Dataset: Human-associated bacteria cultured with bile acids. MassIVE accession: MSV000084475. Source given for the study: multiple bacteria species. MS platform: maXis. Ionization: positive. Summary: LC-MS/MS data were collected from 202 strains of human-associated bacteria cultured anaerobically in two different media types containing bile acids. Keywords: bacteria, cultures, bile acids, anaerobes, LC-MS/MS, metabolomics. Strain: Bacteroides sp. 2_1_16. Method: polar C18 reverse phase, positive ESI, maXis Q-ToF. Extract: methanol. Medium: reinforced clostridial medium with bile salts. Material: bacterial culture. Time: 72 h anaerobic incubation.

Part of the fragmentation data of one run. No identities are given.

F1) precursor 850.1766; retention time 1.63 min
622.028; 0.039 / 231.169; 0.173 / 230.159; 0.118 / 229.154; 1.000 / 86.096; 0.098

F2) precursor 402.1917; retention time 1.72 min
373.171; 0.475 / 332.145; 0.435 / 317.124; 0.363 / 251.133; 0.351 / 221.129; 1.000 / 215.137; 0.786 / 157.096; 0.345 / 148.060; 0.674 / 129.101; 0.354 / 84.080; 0.721

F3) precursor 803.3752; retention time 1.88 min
803.380; 1.000 / 473.249; 0.317 / 472.235; 0.437 / 444.248; 0.499 / 427.210; 0.224 / 373.172; 0.400 / 332.143; 0.333 / 241.113; 0.253 / 144.067; 0.267 / 84.079; 0.365

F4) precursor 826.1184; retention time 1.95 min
624.034; 0.030 / 623.030; 0.144 / 622.029; 1.000 / 540.011; 0.034 / 206.098; 0.024 / 205.099; 0.126 / 189.073; 0.038 / 188.070; 0.363 / 146.059; 0.037

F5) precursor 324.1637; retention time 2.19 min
292.165; 0.216 / 272.135; 1.000 / 213.123; 0.550 / 210.094; 0.224 / 195.088; 0.849 / 183.148; 0.242 / 129.102; 0.189 / 112.087; 0.248 / 110.073; 0.465 / 84.080; 0.237

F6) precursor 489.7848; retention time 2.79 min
453.246; 0.291 / 425.251; 0.178 / 340.162; 0.545 / 327.212; 0.145 / 326.208; 0.818 / 229.156; 1.000 / 226.119; 0.417 / 201.125; 0.161 / 173.128; 0.534 / 86.097; 0.285

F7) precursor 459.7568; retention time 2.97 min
360.688; 0.517 / 329.195; 0.271 / 281.072; 0.287 / 217.138; 0.455 / 195.113; 0.406 / 171.151; 1.000 / 125.076; 0.271 / 120.085; 0.562 / 116.068; 0.397 / 86.097; 0.521

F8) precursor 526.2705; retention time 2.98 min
399.202; 0.423 / 371.162; 0.226 / 361.177; 0.252 / 343.167; 0.300 / 286.177; 0.193 / 245.132; 0.441 / 230.161; 0.230 / 229.155; 1.000 / 216.124; 0.180 / 127.090; 0.184

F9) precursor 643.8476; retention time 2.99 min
584.327; 0.179 / 583.321; 0.318 / 455.264; 0.163 / 345.186; 0.233 / 344.182; 1.000 / 342.184; 0.142 / 227.102; 0.314 / 213.125; 0.108 / 199.107; 0.154 / 120.079; 0.114

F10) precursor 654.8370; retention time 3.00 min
628.323; 0.315 / 475.249; 0.345 / 474.739; 0.458 / 360.195; 1.000 / 325.177; 0.503 / 297.182; 0.653 / 234.132; 0.561 / 216.122; 0.782 / 213.126; 0.425 / 129.101; 0.400

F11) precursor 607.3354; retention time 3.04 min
594.325; 0.160 / 365.218; 0.252 / 337.221; 0.316 / 252.136; 0.125 / 230.115; 1.000 / 213.157; 0.158 / 201.122; 0.099 / 185.164; 0.248 / 183.148; 0.183 / 136.077; 0.169

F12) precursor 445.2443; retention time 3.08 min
399.203; 0.260 / 383.227; 0.613 / 286.177; 0.187 / 245.129; 0.471 / 235.145; 0.456 / 230.160; 0.154 / 229.157; 0.613 / 217.132; 0.559 / 155.081; 0.404 / 136.075; 1.000
